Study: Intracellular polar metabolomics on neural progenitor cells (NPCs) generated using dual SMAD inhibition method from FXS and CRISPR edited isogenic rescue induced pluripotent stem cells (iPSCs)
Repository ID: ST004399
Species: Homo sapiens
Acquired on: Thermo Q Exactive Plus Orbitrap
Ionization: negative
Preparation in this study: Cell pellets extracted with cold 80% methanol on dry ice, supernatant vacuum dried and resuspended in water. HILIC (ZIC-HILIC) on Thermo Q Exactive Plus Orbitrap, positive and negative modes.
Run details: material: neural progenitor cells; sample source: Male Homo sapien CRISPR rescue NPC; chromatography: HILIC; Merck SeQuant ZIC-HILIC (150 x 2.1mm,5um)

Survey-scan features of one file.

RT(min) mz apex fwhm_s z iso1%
10.95 190.991 2.8e5 10 - -
10.95 493.947 2.3e5 7 2 33
10.95 450.949 2.0e5 24 1 26
10.95 134.030 1.5e5 7 - -
10.95 134.061 1.5e5 7 - -
10.95 91.039 9.2e4 9 - -
10.98 372.971 9.7e5 21 1 17
10.98 294.993 8.8e5 20 1 9
10.98 191.028 6.1e5 6 - -
10.98 402.995 4.1e5 12 1 12
10.98 371.974 2.5e5 21 - -
10.98 230.999 2.4e5 13 - -
10.98 252.960 1.4e5 9 - -
10.98 602.907 1.3e5 12 - -
10.98 205.050 1.0e5 31 - -
10.98 127.003 9.2e4 10 - -
10.98 251.962 1.0e6 13 - -
11.00 522.942 3.2e5 13 - -
11.00 212.988 2.7e5 11 - -
11.00 293.997 2.3e5 21 - -
11.00 130.997 2.0e5 21 - -
11.00 392.904 1.9e5 12 - -
11.00 126.988 1.3e5 13 - -
11.00 76.990 1.3e5 26 - -
11.00 154.086 1.0e5 16 - -
11.03 121.051 1.0e6 10 - -
11.03 157.051 9.6e5 10 - -
11.03 91.029 9.3e5 13 - -
11.03 130.040 7.7e5 21 - -
11.03 159.067 7.6e5 10 - -
11.03 90.008 7.1e5 20 - -
11.03 105.045 7.0e5 10 - -
11.03 134.035 6.9e5 7 - -
11.03 80.964 6.3e5 33 - -
11.03 147.067 4.4e5 23 - -
11.03 187.062 4.0e5 6 - -
11.03 172.062 4.0e5 10 - -
11.03 160.051 3.6e5 9 - -
11.03 144.056 3.4e5 7 - -
11.03 119.024 3.3e5 9 - -
11.03 146.035 3.1e5 10 - -
11.03 146.071 2.7e5 24 - -
11.03 201.078 2.7e5 10 - -
11.03 116.024 2.5e5 14 - -
11.03 213.088 2.5e5 11 - -
11.03 135.030 2.5e5 24 - -
11.03 225.089 2.4e5 4 - -
11.03 164.046 2.4e5 10 - -
11.03 200.057 2.4e5 10 - -
11.03 252.463 2.2e5 13 - -
11.03 185.082 2.2e5 11 - -
11.03 183.066 2.2e5 10 - -
11.03 241.084 2.1e5 3 - -
11.03 188.057 2.0e5 10 - -
11.03 212.093 1.8e5 19 - -
11.03 120.019 1.7e5 10 - -
11.03 158.071 1.6e5 11 - -
11.03 166.061 1.6e5 13 - -
11.03 211.073 1.6e5 10 - -
11.03 227.104 1.5e5 4 - -
11.03 190.061 1.5e5 6 - -
11.03 169.050 1.4e5 9 - -
11.03 138.066 1.4e5 10 - -
11.03 142.040 1.4e5 10 - -
11.03 542.928 1.3e5 13 1 14
11.03 164.082 1.3e5 13 - -
11.03 224.093 1.2e5 6 - -
11.03 155.035 1.2e5 7 - -
11.03 124.015 1.2e5 16 - -
11.03 119.060 1.1e5 16 - -
11.03 229.084 1.1e5 9 - -
11.03 134.071 1.1e5 6 - -
11.03 208.061 1.0e5 14 - -
11.03 170.045 1.0e5 6 - -
11.03 300.950 1.0e5 9 - -
11.03 152.045 9.8e4 13 - -
11.03 234.099 9.7e4 6 - -
11.03 98.035 9.0e4 11 - -
11.03 182.046 8.9e4 9 - -
11.05 95.979 8.3e5 11 - -
11.05 71.012 5.5e5 10 - -
11.05 158.046 1.6e5 10 - -
11.05 97.039 1.3e5 13 - -
11.05 199.061 1.2e5 21 - -
11.05 199.073 1.1e5 9 - -
11.05 203.056 1.0e5 11 - -
11.05 250.072 9.6e4 132 - -
11.05 111.004 9.0e4 6 - -
11.07 168.990 4.3e5 13 - -
11.07 190.935 2.1e5 14 - -
11.07 421.960 1.2e5 9 - -
11.07 157.013 1.1e5 131 - -
11.07 100.984 9.9e4 19 - -
11.10 96.976 5.4e5 4 - -
11.10 191.003 2.2e5 16 - -
11.10 81.033 1.1e5 69 - -
11.10 137.071 1.0e5 40 - -
11.10 249.089 9.0e4 167 - -
11.12 134.041 3.2e5 14 - -
11.12 262.057 3.0e5 15 - -
11.12 205.035 2.8e5 13 - -
11.12 191.032 1.7e5 16 - -
11.12 133.996 1.1e5 66 - -
11.12 133.045 1.1e5 40 - -
11.12 113.012 9.8e4 16 - -
11.12 166.017 9.6e4 16 - -
11.12 178.072 9.5e4 7 - -
11.12 134.055 9.5e4 6 - -
11.12 478.922 1.0e5 13 - -
11.12 360.959 8.8e4 16 - -
11.14 97.028 9.9e5 19 - -
11.14 191.028 5.6e5 13 - -
11.14 259.022 1.6e5 14 - -
11.14 95.060 1.2e5 11 - -
11.14 148.039 9.5e4 6 - -
11.14 146.024 9.2e4 27 - -
11.14 127.002 9.1e4 9 - -
11.14 149.071 8.8e4 9 - -
11.17 360.971 3.2e5 16 - -
11.17 134.096 1.1e5 9 - -
11.17 185.111 9.0e4 19 - -
11.17 163.039 8.8e4 16 - -
11.17 604.070 3.7e5 9 1 18
11.19 129.031 9.2e5 7 - -
11.19 134.051 3.5e5 13 - -
11.19 458.923 2.2e5 11 1 14
11.19 244.046 1.7e5 17 1 9
11.19 314.880 1.7e5 11 - -
11.20 236.903 1.1e5 16 - -
11.22 134.041 3.1e5 19 - -
11.22 502.930 2.1e5 23 1 26
11.22 103.002 1.5e5 22 - -
11.22 157.030 9.4e4 21 - -
11.24 254.913 1.9e5 16 - -
11.24 313.891 1.5e5 24 - -
11.24 178.050 1.4e5 255 - -
11.24 175.946 1.0e5 24 - -
11.24 184.985 9.4e4 16 - -
11.26 312.891 9.9e5 24 - -
11.26 91.029 6.3e5 7 - -
11.26 330.902 4.6e5 24 1 20
11.26 503.947 4.1e5 13 - -
11.26 372.858 1.8e5 21 1 24
11.26 482.980 1.8e5 11 - -
11.26 260.513 1.5e5 10 - -
11.26 253.924 1.5e5 17 - -
11.26 408.879 1.4e5 20 1 37
11.26 348.912 1.4e5 18 - -
11.26 143.070 9.5e4 7 - -
11.27 368.999 2.6e5 14 1 9
11.27 390.869 2.2e5 24 1 24
11.29 134.052 2.6e5 4 - -
11.29 235.913 1.6e5 23 - -
11.29 521.958 1.4e5 16 1 32
11.29 462.067 1.4e5 10 1 16
11.29 236.910 1.0e5 26 - -
11.29 190.050 1.0e5 23 - -
11.29 211.073 9.0e4 10 - -
11.29 207.051 8.8e4 53 - -
11.31 142.050 8.0e5 81 - -
11.31 134.035 6.2e5 10 - -
11.31 251.470 5.6e5 13 2 25
11.31 108.019 4.3e5 6 - -
11.31 107.024 4.3e5 9 - -
11.31 108.055 1.8e5 4 - -
11.31 269.519 1.7e5 10 - -
11.31 191.056 1.5e5 10 - -
11.31 120.019 1.4e5 9 - -
11.31 165.040 1.4e5 49 - -
11.31 204.066 1.3e5 27 - -
11.31 402.056 1.2e5 8 - -
11.31 212.093 1.2e5 7 - -
11.31 204.088 1.1e5 10 - -
11.31 200.093 1.1e5 6 - -
11.31 122.975 1.1e5 10 - -
11.31 149.071 1.1e5 9 - -
11.31 444.012 1.1e5 10 1 15
11.31 203.093 1.0e5 7 - -
11.31 165.077 1.0e5 6 - -
11.31 156.056 9.9e4 9 - -
11.31 203.056 9.4e4 7 - -
11.31 199.073 9.1e4 20 - -
11.32 230.529 4.7e5 11 2 27
11.34 95.979 8.8e5 13 - -
11.34 129.031 8.4e5 6 - -
11.34 294.881 2.8e5 22 - -
11.34 287.052 1.5e5 11 1 13
11.34 252.468 9.9e4 8 - -
11.34 177.041 9.5e4 19 - -
11.36 166.017 1.3e5 9 - -
11.36 165.018 1.1e5 62 - -
11.38 154.998 2.9e5 13 - -
11.41 254.921 1.1e5 24 - -
11.41 170.081 1.0e5 81 - -
11.41 136.948 1.0e5 26 - -
11.43 94.003 1.6e5 6 - -
11.43 124.006 1.3e5 35 - -
11.43 124.016 9.4e4 283 - -
11.45 161.082 1.3e5 9 - -
11.45 200.094 1.2e5 7 - -
